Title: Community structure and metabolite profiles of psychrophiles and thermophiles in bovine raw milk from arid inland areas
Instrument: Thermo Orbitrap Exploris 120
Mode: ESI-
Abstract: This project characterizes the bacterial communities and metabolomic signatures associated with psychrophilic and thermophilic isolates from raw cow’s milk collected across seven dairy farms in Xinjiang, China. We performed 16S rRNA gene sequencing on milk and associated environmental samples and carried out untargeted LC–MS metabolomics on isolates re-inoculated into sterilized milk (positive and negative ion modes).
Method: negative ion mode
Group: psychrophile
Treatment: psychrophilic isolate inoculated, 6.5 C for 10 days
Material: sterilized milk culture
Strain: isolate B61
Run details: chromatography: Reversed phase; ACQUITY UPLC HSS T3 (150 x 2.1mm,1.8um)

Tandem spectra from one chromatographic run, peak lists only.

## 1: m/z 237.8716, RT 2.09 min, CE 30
237.8712:100 117.8512:11 58.9277:10

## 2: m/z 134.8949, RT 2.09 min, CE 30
134.8950:100 134.0479:14 135.0321:8 135.0449:5

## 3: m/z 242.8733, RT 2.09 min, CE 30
242.8737:100 82.0882:34 60.0681:33 234.7775:32

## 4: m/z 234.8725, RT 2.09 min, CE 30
234.8729:100 112.2070:16 70.5863:15 63.4424:15 120.6545:15 161.8560:14 98.5068:14 139.6134:13

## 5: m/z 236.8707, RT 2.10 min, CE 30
236.8717:100 84.6973:27 109.9828:26 142.2333:25 115.2270:25 81.1149:23 62.8499:23 75.1306:22

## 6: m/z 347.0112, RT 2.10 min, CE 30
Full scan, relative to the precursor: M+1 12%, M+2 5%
101.9003:100 327.1465:98 290.1643:96 58.0711:89 165.1655:88

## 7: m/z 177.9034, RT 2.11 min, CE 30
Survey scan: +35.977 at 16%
177.9031:100 69.2085:29 59.2940:29 40.8863:25

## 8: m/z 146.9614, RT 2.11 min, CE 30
118.9670:100 102.9346:57 44.9984:37 48.9735:32

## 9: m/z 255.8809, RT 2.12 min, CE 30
237.8696:100 255.8804:100 59.9088:98

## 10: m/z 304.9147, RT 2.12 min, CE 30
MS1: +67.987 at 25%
174.9566:100 53.3216:37 63.4178:32

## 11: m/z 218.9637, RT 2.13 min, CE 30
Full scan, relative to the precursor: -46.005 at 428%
146.6026:100 101.2036:99 78.2899:97 204.5236:96 65.6997:93 87.2284:91

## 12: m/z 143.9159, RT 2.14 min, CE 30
99.9260:100 143.9161:29 100.9263:2 102.0560:1 101.0608:1

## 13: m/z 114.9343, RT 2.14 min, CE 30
114.9345:100 82.1458:10 87.9507:8

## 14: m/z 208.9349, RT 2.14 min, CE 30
172.9591:100 59.0925:88 47.1792:83 59.7881:66

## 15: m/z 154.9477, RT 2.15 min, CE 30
154.9483:100 111.0204:73 64.3647:50 42.7545:45 108.3957:44 103.7880:44 106.6014:43 68.5692:43 66.6974:40

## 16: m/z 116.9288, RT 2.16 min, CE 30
116.9288:100 99.9260:2 73.0297:2

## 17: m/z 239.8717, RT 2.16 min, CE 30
239.8727:100 101.0576:22 94.8999:21 197.1311:21 85.8740:20 76.0937:20 95.9934:19

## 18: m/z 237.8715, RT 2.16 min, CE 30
237.8710:100 160.2167:16 74.6525:16 203.5205:14 190.6113:14 64.5310:14 50.8656:13 64.7749:13 79.2085:13 70.5000:13

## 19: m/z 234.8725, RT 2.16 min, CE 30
234.8735:100 88.4186:17 124.2808:16 105.2537:15 226.3096:15 192.9625:14 216.3394:13

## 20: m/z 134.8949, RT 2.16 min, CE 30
134.8950:100 61.6771:7 44.1007:7 100.1897:7 71.4098:6 47.7978:6

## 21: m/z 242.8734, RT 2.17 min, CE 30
242.8729:100 174.9570:24 146.9610:21 215.9839:21

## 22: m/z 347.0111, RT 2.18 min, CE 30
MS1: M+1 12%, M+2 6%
84.2842:100 95.4242:91 218.8901:85 180.0245:85 91.8026:85 152.5181:84 73.1745:80

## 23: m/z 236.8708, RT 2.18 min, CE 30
236.8714:100 120.8556:26

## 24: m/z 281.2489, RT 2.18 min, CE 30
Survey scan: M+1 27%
281.2471:100 77.6548:19 174.0901:19 77.2768:17 63.3881:17 175.5682:16 142.0350:16

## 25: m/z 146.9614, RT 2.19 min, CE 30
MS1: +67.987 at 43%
118.9666:100 102.9341:86 42.0222:49 44.9984:48

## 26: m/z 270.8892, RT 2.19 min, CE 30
114.9345:100 209.7369:28 62.6594:27 98.3344:27 114.1737:26 57.1950:26 51.2070:25

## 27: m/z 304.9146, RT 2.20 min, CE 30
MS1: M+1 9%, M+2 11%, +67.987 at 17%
174.9561:100 65.3940:41 101.7585:37 54.9338:36 51.9885:36 126.2412:36 69.8761:32

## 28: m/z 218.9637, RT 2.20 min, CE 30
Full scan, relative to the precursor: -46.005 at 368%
63.2222:100 94.1581:97 201.5912:97 112.0273:95 76.6207:92 213.9498:88

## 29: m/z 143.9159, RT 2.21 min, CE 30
99.9260:100 143.9159:33 100.9267:2 100.0777:2 71.0143:2 124.9893:2 102.0562:2

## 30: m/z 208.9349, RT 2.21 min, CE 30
59.4442:100 150.7861:100 53.3706:97 74.3233:95 55.9700:91 63.0195:83

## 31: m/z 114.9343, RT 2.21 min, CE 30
114.9344:100 43.0762:11 71.0509:10 61.8295:10 73.5001:9 43.0529:9 49.4657:8 45.8549:8 46.5746:8

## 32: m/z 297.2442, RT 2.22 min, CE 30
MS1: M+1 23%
297.2403:100 104.0480:22 181.1498:22 263.7543:21 50.9599:21

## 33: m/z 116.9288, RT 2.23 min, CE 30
116.9288:100 99.9259:2 73.0297:2

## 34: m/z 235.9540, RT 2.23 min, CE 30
104.9148:100 62.7663:97 70.5682:97

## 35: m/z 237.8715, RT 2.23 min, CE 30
237.8714:100 71.9796:16 120.0463:16 126.1422:14

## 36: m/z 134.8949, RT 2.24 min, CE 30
134.8952:100 127.0388:10

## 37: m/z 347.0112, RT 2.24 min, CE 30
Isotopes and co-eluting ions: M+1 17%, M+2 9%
113.7730:100 87.8382:92 99.3906:92 323.6945:86

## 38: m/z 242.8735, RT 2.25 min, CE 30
242.8738:100 229.1149:19 124.9401:16

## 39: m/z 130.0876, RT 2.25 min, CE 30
130.0876:100 44.9151:18

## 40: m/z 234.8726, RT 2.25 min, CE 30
234.8735:100 70.0502:18 84.4033:17

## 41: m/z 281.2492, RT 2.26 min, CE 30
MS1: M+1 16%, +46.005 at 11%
281.2475:100 253.2457:17 71.2513:17 187.2591:17 135.3624:16 52.9682:16 139.4968:16 56.6599:15 89.3492:15

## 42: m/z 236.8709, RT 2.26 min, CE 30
236.8713:100 50.0598:21 145.8762:21 102.9495:20

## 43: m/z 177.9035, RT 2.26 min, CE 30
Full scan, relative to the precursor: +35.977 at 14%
177.9033:100 157.4117:42 41.6767:40 48.9103:38 44.7533:32

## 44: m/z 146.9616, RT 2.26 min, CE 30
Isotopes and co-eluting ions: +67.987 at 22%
44.9984:100 102.9340:92 118.9668:89 65.9766:70 140.0739:68 89.0583:66

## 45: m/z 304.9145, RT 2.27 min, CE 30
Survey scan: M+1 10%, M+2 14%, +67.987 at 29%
174.9571:100 146.9617:40 147.6606:35 83.4779:34 230.6667:34 258.0713:33 141.3986:30

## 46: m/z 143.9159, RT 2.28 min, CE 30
99.9260:100 143.9161:30 100.9262:3 100.0777:2 122.0505:1

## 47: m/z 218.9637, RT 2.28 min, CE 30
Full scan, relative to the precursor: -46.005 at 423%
64.3592:100 49.3522:96 96.9294:82 125.6116:80

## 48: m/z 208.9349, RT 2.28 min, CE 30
121.0295:100 59.7961:85 94.3835:75 60.8242:75 68.0013:73 161.9848:66 85.6557:66 144.8012:63 98.3789:63 62.1108:62 58.2702:60

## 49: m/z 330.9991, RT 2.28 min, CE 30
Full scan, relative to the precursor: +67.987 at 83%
213.1798:100 54.8384:96 165.2890:96 94.2774:92 184.0819:89 105.2029:88 115.9550:87 88.6320:87 187.6710:85

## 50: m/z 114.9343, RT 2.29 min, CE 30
114.9344:100 85.2269:8

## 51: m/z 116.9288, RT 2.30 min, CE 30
116.9288:100 99.9260:2 73.0297:2

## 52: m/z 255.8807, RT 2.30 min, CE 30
237.8702:100 255.8821:80 109.0982:52

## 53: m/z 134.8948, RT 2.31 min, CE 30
134.8951:100 119.8670:7

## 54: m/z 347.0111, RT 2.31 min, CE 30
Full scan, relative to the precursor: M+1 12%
113.2702:100 186.3372:98 240.5615:93 319.8139:92 105.2127:92 315.7014:87

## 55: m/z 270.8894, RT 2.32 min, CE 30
114.9348:100 127.1683:47 236.9978:47 226.0647:43 213.0142:43 65.0405:38 95.0723:38

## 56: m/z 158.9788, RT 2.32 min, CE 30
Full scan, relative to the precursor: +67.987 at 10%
130.9840:100 102.9889:21 44.9983:10 114.9893:5 158.9789:4 131.9852:3 115.0406:2 59.0140:2 103.9899:2 115.0047:1 97.0662:1 86.9940:1 46.9678:1

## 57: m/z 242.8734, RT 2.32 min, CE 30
242.8719:100 174.9567:32 62.6162:20

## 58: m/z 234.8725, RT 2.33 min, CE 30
234.8723:100 232.5159:17 73.0455:16 168.4865:15 56.5409:15 144.9696:14

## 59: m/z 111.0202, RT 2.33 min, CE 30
111.0200:100 41.9987:49 42.2542:16 48.2300:16 41.1578:13

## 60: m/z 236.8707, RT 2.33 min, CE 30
236.8713:100 208.0745:30 136.8668:25 50.2812:25

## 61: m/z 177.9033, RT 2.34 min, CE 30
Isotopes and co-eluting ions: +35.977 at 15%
177.9035:100 108.2488:37 146.3134:34 42.5053:33 112.6401:33 59.6163:31 90.8615:30

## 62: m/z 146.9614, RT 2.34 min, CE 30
118.9669:100 44.9983:61 78.2774:49 49.8508:44

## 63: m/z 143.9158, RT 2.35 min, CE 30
99.9260:100 143.9158:28 100.9263:3 71.0141:2 82.1015:2 102.0559:1

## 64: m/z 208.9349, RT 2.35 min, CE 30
114.8935:100 102.8152:93 47.6189:93 60.1454:89 172.1345:88

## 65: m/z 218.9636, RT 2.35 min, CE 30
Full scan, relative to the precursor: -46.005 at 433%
159.0258:100 57.9589:99 116.1271:95 76.9088:84

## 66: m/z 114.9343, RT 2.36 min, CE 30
114.9345:100 92.4603:10 47.6425:10 89.0076:9 46.0773:9

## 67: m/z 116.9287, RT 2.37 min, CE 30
116.9288:100 99.9260:2 73.0297:2

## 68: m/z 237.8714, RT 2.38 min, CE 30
237.8720:100 116.8469:12 101.3295:12 98.2284:12 74.3442:12 144.7305:12 89.5342:11 73.4111:10

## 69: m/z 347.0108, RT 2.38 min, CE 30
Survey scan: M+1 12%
144.4139:100 337.1541:76 53.8248:74

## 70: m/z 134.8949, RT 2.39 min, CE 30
134.8949:100 69.0594:8 77.9434:7

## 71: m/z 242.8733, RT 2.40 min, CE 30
242.8739:100 127.4480:27 65.1014:25 67.7680:23 145.9862:22

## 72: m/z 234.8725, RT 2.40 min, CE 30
234.8725:100 64.3088:19 74.2295:17 102.1452:16 59.7885:16 108.4348:15

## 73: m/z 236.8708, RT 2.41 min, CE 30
236.8726:100 172.1762:43 99.8556:42 62.8835:33

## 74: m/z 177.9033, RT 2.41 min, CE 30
177.9037:100 148.8975:33 63.0189:28 101.0062:27

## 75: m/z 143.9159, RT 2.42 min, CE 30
99.9261:100 143.9159:31 100.9267:2 99.0452:2 85.0298:2 115.0517:1 100.0778:1 54.0045:1

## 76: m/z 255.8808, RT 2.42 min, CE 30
255.8814:100 142.8257:66 237.8739:62 133.0982:59 98.0793:54 145.0211:54 190.9518:52 86.1001:49

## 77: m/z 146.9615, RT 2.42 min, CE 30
118.9664:100 102.9341:73 57.4821:58 49.7604:53 131.3583:53 144.7704:53

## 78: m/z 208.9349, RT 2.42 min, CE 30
75.2312:100 110.7074:94 82.5204:92 177.0973:91 116.5961:87 82.9603:85 172.9587:84

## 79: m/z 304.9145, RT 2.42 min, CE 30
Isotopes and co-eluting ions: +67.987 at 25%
174.9569:100 89.6214:29 107.1974:28 142.0787:27

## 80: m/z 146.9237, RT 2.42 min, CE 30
118.9675:100 102.9341:80 44.9983:66 44.5833:59 87.1968:57 52.3930:52 60.5331:52 113.5221:49

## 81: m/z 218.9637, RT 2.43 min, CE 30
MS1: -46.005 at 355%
201.6261:100 151.3096:62 56.3774:62 199.5996:61 197.7948:58

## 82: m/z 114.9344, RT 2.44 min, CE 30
114.9344:100 59.0139:6 71.0139:4 102.9890:4 71.0505:4 97.9317:2

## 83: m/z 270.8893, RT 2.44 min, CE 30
114.9344:100 222.2615:50 122.0614:38 74.9878:38 153.9946:36 188.8907:35

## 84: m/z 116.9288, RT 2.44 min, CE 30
116.9288:100 99.9260:2 73.0297:2

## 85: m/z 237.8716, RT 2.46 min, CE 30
237.8715:100 63.1379:15 158.6082:15 219.8623:15 155.8883:14 85.6655:13

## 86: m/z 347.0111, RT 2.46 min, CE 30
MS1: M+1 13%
51.7505:100 109.0717:94

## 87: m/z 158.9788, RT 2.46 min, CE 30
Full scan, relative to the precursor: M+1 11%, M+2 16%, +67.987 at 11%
130.9840:100 102.9892:22 44.9983:9 114.9892:4 158.9784:4 131.9856:4 115.0403:3 59.0141:2 86.9942:2 97.0298:2 76.9818:1 100.0346:1 97.0658:1

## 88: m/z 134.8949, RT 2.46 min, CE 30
134.8951:100 72.8936:7

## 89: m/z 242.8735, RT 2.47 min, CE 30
242.8740:100 86.8813:27 174.9571:26 50.5965:24 123.4298:23 85.6226:23 65.1186:21 84.1865:21

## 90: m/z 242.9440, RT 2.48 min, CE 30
135.8816:100 70.5399:98 147.6117:94 60.3334:89 53.2832:88 74.7065:88 210.9600:88 105.3142:87 80.1226:84

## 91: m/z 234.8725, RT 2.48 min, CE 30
234.8726:100 139.6483:19 87.0023:18 51.8231:17 78.3398:15 80.7157:15 76.0584:15
